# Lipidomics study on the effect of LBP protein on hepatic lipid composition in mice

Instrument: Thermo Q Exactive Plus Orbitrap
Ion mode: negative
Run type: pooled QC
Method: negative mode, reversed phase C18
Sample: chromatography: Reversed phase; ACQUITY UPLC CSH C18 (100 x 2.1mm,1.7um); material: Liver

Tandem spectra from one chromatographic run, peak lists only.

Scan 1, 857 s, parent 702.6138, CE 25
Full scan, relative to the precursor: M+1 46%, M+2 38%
mz <- c(78.917, 125.999, 179.164, 328.079, 354.327, 362.876, 637.423, 666.638, 702.616)
relInt <- c(45, 14, 15, 17, 15, 19, 16, 63, 100)

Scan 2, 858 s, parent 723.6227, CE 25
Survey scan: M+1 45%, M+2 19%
mz <- c(269.050, 404.686, 468.707, 485.325)
relInt <- c(84, 100, 91, 74)

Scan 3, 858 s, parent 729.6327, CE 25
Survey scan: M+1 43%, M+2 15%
mz <- c(78.662, 106.046, 227.517, 301.545)
relInt <- c(48, 43, 100, 77)

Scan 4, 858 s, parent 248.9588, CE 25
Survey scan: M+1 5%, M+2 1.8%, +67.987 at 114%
mz <- c(112.984, 180.911)
relInt <- c(100, 9)

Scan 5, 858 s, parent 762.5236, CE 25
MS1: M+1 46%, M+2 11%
mz <- c(126.903)
relInt <- c(100)

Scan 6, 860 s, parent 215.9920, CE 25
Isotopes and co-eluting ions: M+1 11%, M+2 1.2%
mz <- c(144.007, 215.992)
relInt <- c(2, 100)

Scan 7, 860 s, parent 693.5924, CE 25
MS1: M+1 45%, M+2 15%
mz <- c(149.187, 227.244, 284.930, 316.391, 352.916, 647.619)
relInt <- c(23, 64, 100, 24, 65, 41)

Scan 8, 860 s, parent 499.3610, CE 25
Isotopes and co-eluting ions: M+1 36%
mz <- c(97.064, 125.095, 151.147, 158.976, 169.086, 187.095, 226.964, 243.122, 250.895, 255.231, 261.132, 267.984, 268.016, 294.886, 494.251, 494.909, 499.362)
relInt <- c(7, 94, 6, 22, 5, 54, 12, 50, 6, 100, 59, 5, 5, 22, 5, 5, 59)

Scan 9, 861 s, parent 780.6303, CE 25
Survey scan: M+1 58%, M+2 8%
mz <- c(84.974, 87.923, 103.918, 112.984, 123.945, 126.903, 144.990, 168.033, 185.948, 298.212, 304.912, 495.300, 496.299, 720.516, 734.528, 762.482)
relInt <- c(7, 7, 17, 100, 8, 11, 11, 7, 7, 8, 8, 8, 13, 9, 38, 14)

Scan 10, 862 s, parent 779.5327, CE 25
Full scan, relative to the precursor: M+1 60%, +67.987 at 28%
mz <- c(79.064, 85.877, 87.923, 103.918, 143.069, 159.933, 177.954, 185.948, 495.301, 513.313, 671.497, 719.510, 733.530, 734.531, 735.536, 761.494, 779.528)
relInt <- c(7, 7, 17, 48, 7, 12, 9, 27, 33, 9, 11, 16, 65, 12, 10, 15, 100)

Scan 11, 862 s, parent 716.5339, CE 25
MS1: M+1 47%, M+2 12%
mz <- c(78.917, 80.915)
relInt <- c(12, 100)

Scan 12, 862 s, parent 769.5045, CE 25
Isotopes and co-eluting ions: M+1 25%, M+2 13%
mz <- c(103.918, 122.892, 144.901, 149.904, 152.903, 175.920, 386.153, 417.728, 485.266, 489.264, 512.102, 605.936, 709.487, 723.498, 724.498, 769.503)
relInt <- c(60, 12, 12, 27, 20, 31, 14, 11, 20, 42, 12, 15, 24, 26, 17, 100)

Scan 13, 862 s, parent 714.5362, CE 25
mz <- c(78.917, 267.235, 279.230, 411.401, 667.640, 668.645)
relInt <- c(100, 3, 4, 4, 5, 31)

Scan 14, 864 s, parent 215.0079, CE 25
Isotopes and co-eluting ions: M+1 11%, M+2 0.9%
mz <- c(214.959, 214.969, 215.008, 215.056)
relInt <- c(1, 1, 100, 1)

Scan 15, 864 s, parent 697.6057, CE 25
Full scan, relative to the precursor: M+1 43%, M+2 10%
mz <- c(89.088, 411.817, 421.262, 427.270, 490.379, 633.213, 636.837)
relInt <- c(90, 85, 93, 97, 92, 100, 98)

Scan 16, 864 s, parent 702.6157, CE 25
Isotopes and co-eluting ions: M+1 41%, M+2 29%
mz <- c(188.061, 212.043, 229.100, 334.762, 666.635)
relInt <- c(59, 51, 100, 55, 86)

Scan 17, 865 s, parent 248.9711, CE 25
mz <- c(112.984, 180.911, 248.971)
relInt <- c(100, 9, 68)

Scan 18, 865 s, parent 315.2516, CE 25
mz <- c(93.953, 112.984, 178.895, 178.955, 221.164, 246.883, 246.943, 287.223, 311.107, 315.252)
relInt <- c(2, 5, 4, 6, 2, 3, 6, 3, 2, 100)

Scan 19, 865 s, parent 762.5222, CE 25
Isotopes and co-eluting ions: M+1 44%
mz <- c(126.903)
relInt <- c(100)

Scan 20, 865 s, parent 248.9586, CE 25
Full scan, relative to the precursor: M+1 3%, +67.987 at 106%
mz <- c(112.984, 180.911)
relInt <- c(100, 10)

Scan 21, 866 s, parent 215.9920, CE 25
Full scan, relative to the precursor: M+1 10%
mz <- c(125.872, 144.007, 215.992)
relInt <- c(1, 2, 100)

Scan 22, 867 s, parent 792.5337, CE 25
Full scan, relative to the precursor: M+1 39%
mz <- c(112.984, 126.903, 548.841)
relInt <- c(5, 100, 4)

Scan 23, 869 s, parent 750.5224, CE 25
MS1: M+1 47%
mz <- c(95.129, 101.105, 112.984, 126.903, 230.016, 298.066, 369.124)
relInt <- c(4, 4, 5, 100, 5, 4, 4)

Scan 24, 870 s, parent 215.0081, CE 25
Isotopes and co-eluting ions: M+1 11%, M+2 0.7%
mz <- c(214.958, 215.008, 215.047, 215.056, 215.126)
relInt <- c(1, 100, 1, 1, 1)

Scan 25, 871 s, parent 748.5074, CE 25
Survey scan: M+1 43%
mz <- c(112.984, 126.903, 129.089, 213.108, 227.142, 468.359, 743.870)
relInt <- c(9, 100, 5, 5, 12, 6, 6)

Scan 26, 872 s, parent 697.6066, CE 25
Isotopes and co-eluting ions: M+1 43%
mz <- c(81.961, 218.999, 288.935, 391.139, 526.682, 666.168)
relInt <- c(84, 95, 95, 84, 100, 89)

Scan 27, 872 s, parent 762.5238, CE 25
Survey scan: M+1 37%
mz <- c(112.983, 126.903, 255.231)
relInt <- c(4, 100, 4)

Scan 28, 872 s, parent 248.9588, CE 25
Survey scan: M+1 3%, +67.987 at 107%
mz <- c(112.984, 136.908, 154.972, 180.911)
relInt <- c(100, 4, 3, 9)

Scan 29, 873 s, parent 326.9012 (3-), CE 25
mz <- c(102.947, 110.941, 112.984, 122.948, 126.228, 126.903, 146.900, 146.937, 190.890, 190.926, 258.914, 335.929, 362.998, 750.655, 785.377)
relInt <- c(14, 3, 6, 4, 4, 5, 7, 100, 4, 99, 4, 3, 3, 3, 3)

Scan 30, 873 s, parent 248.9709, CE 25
mz <- c(112.984, 180.911, 248.971)
relInt <- c(100, 8, 54)

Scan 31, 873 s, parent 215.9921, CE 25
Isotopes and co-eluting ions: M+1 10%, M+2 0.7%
mz <- c(144.007, 157.861, 215.992)
relInt <- c(2, 1, 100)

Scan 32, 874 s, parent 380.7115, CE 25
mz <- c(110.927, 126.903, 244.887, 359.882, 363.920, 380.712)
relInt <- c(5, 100, 10, 5, 4, 59)

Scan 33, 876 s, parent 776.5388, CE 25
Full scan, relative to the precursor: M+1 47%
mz <- c(126.903)
relInt <- c(100)

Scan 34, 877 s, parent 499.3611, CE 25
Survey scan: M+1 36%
mz <- c(97.064, 125.095, 126.903, 148.836, 158.977, 174.955, 187.096, 226.964, 243.121, 250.896, 255.231, 261.132, 269.207, 294.884, 294.950, 387.856, 499.360)
relInt <- c(6, 86, 8, 5, 17, 6, 42, 13, 38, 9, 100, 48, 8, 20, 7, 6, 49)

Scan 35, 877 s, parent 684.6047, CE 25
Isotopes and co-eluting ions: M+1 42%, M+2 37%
mz <- c(98.262, 110.881, 114.625, 126.215, 144.886, 229.697, 299.808, 301.543, 333.563)
relInt <- c(71, 61, 57, 70, 67, 84, 62, 100, 57)

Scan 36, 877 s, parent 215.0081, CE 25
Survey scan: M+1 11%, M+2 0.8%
mz <- c(214.959, 214.969, 215.008, 215.047, 215.057)
relInt <- c(1, 1, 100, 1, 1)

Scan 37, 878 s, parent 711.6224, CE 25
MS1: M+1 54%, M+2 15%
mz <- c(75.539, 79.635, 80.334, 215.399, 228.386, 510.547, 534.620)
relInt <- c(41, 34, 36, 38, 100, 41, 49)

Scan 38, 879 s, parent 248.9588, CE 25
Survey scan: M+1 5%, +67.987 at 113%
mz <- c(112.984, 136.908, 180.911)
relInt <- c(100, 4, 8)

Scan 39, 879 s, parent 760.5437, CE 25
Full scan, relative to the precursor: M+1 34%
mz <- c(110.926, 126.903, 282.087, 362.801)
relInt <- c(4, 100, 4, 5)

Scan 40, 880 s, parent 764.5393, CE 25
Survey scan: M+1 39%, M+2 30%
mz <- c(112.984, 126.903)
relInt <- c(5, 100)

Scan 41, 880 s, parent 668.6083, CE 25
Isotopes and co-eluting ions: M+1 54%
mz <- c(87.643, 98.257, 124.643, 140.480, 162.506, 187.063, 203.631, 227.544, 230.484, 301.539, 350.567)
relInt <- c(87, 70, 67, 62, 84, 69, 67, 68, 100, 90, 83)

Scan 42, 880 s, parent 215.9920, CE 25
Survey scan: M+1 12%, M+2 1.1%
mz <- c(144.007, 157.862, 215.991)
relInt <- c(2, 1, 100)

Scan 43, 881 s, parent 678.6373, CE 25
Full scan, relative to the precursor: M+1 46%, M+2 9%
mz <- c(76.897, 110.934, 209.813, 231.028)
relInt <- c(62, 84, 72, 100)

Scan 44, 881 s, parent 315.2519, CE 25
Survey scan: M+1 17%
mz <- c(98.938, 112.984, 178.896, 178.955, 246.884, 246.943, 269.212, 281.118, 287.220, 315.252)
relInt <- c(2, 6, 2, 3, 3, 4, 2, 1, 2, 100)

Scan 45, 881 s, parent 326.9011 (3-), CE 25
mz <- c(78.667, 102.947, 102.954, 112.984, 126.904, 146.899, 146.937, 174.954, 190.926, 230.198, 249.445, 258.850, 625.354)
relInt <- c(4, 21, 3, 6, 4, 6, 100, 5, 89, 4, 3, 3, 4)

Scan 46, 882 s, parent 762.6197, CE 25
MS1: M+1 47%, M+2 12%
mz <- c(112.984, 126.903, 165.124, 187.116, 255.230, 283.240, 327.232, 380.330, 456.078, 522.597, 536.457)
relInt <- c(100, 42, 5, 4, 7, 4, 9, 5, 4, 5, 4)

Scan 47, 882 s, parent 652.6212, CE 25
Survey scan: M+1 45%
mz <- c(144.885, 161.664, 167.297, 191.359, 301.550)
relInt <- c(36, 33, 32, 36, 100)

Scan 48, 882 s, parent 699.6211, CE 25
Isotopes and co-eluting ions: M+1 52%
mz <- c(112.984, 146.962, 289.345)
relInt <- c(94, 98, 100)

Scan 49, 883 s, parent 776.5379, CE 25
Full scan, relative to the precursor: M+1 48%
mz <- c(126.903)
relInt <- c(100)

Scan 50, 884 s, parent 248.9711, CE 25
mz <- c(112.984, 180.911, 248.971)
relInt <- c(100, 7, 83)

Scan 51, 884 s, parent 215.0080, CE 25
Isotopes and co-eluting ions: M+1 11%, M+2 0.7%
mz <- c(214.959, 215.008, 215.047, 215.057, 215.127)
relInt <- c(1, 100, 1, 1, 1)

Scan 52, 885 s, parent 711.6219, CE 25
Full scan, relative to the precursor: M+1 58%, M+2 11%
mz <- c(110.930, 121.891, 128.112, 146.822, 212.062, 703.370)
relInt <- c(100, 85, 81, 77, 89, 91)

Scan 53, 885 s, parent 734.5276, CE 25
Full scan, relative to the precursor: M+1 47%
mz <- c(112.984, 126.903, 148.124, 223.905, 234.159, 412.823)
relInt <- c(5, 100, 5, 6, 5, 6)

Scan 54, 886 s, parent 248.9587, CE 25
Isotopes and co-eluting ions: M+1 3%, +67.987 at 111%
mz <- c(112.984, 136.908, 180.911)
relInt <- c(100, 3, 9)

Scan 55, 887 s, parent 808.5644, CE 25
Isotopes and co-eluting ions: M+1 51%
mz <- c(87.952, 115.919, 126.903, 156.113, 158.973, 238.962, 268.249, 356.135, 461.487, 739.670)
relInt <- c(4, 42, 100, 5, 28, 5, 5, 5, 5, 6)

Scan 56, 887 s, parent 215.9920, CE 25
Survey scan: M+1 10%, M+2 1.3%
mz <- c(144.007, 215.992)
relInt <- c(2, 100)

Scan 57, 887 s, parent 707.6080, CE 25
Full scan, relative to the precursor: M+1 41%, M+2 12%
mz <- c(104.310, 121.299, 125.757, 193.266, 226.515, 301.536, 304.721)
relInt <- c(29, 35, 28, 30, 100, 75, 29)

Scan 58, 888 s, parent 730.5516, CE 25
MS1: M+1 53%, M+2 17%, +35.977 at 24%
mz <- c(78.917, 80.915)
relInt <- c(10, 100)

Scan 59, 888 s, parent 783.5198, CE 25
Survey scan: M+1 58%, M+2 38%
mz <- c(103.919, 122.892, 123.900, 144.879, 149.903, 175.919, 306.916, 386.154, 421.994, 499.286, 503.281, 517.806, 691.508, 692.400, 723.496, 737.519, 738.523, 783.522)
relInt <- c(59, 10, 11, 9, 15, 23, 11, 16, 9, 14, 43, 9, 11, 9, 14, 18, 14, 100)

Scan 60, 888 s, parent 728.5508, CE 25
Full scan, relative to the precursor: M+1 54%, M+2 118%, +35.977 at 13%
mz <- c(78.917)
relInt <- c(100)

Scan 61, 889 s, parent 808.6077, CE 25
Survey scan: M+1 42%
mz <- c(100.932, 110.930, 115.919, 126.903, 158.973, 255.313, 315.019, 380.247, 625.520)
relInt <- c(7, 6, 100, 38, 69, 6, 6, 6, 6)

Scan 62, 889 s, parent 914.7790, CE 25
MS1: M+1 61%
mz <- c(265.146)
relInt <- c(100)

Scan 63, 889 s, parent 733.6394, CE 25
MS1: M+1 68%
mz <- c(81.969, 83.023, 84.007, 104.953, 179.988, 230.152, 335.038, 562.384, 648.625)
relInt <- c(11, 15, 100, 14, 11, 15, 13, 13, 25)

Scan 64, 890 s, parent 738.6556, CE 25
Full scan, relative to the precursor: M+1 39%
mz <- c(87.007, 88.986, 89.023, 303.230)
relInt <- c(3, 6, 100, 5)

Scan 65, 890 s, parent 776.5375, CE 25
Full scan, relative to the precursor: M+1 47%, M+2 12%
mz <- c(126.903)
relInt <- c(100)

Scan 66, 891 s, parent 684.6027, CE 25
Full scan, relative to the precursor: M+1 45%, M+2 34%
mz <- c(80.183, 85.447, 89.271, 95.382, 98.258, 122.427, 138.398, 301.549, 519.480, 648.129, 684.607)
relInt <- c(85, 77, 72, 65, 98, 86, 77, 85, 73, 95, 100)

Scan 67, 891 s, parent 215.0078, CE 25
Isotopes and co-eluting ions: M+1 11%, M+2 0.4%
mz <- c(214.959, 215.008, 215.047, 215.057, 215.127)
relInt <- c(1, 100, 1, 1, 1)

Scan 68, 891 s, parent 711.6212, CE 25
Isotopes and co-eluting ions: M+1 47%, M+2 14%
mz <- c(228.757, 302.683, 316.258, 354.398, 541.434, 580.762)
relInt <- c(100, 74, 70, 76, 86, 83)

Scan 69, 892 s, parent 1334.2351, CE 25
mz <- c(150.981, 293.265, 536.470, 645.640, 680.576, 1173.814)
relInt <- c(94, 83, 85, 95, 92, 100)

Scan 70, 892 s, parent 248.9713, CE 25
mz <- c(112.984, 180.911, 248.971)
relInt <- c(100, 10, 74)

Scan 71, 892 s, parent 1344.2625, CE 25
mz <- c(78.095, 93.018, 343.818, 370.772, 648.629, 822.247, 1065.793)
relInt <- c(46, 49, 49, 49, 100, 53, 57)

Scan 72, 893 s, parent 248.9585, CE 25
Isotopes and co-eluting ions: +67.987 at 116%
mz <- c(112.984, 180.911)
relInt <- c(100, 8)

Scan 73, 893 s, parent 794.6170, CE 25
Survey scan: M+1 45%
mz <- c(219.063, 748.544, 764.568, 779.594, 794.624)
relInt <- c(5, 5, 10, 100, 48)

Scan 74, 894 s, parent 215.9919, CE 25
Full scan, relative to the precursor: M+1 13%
mz <- c(125.872, 144.007, 215.992)
relInt <- c(1, 3, 100)
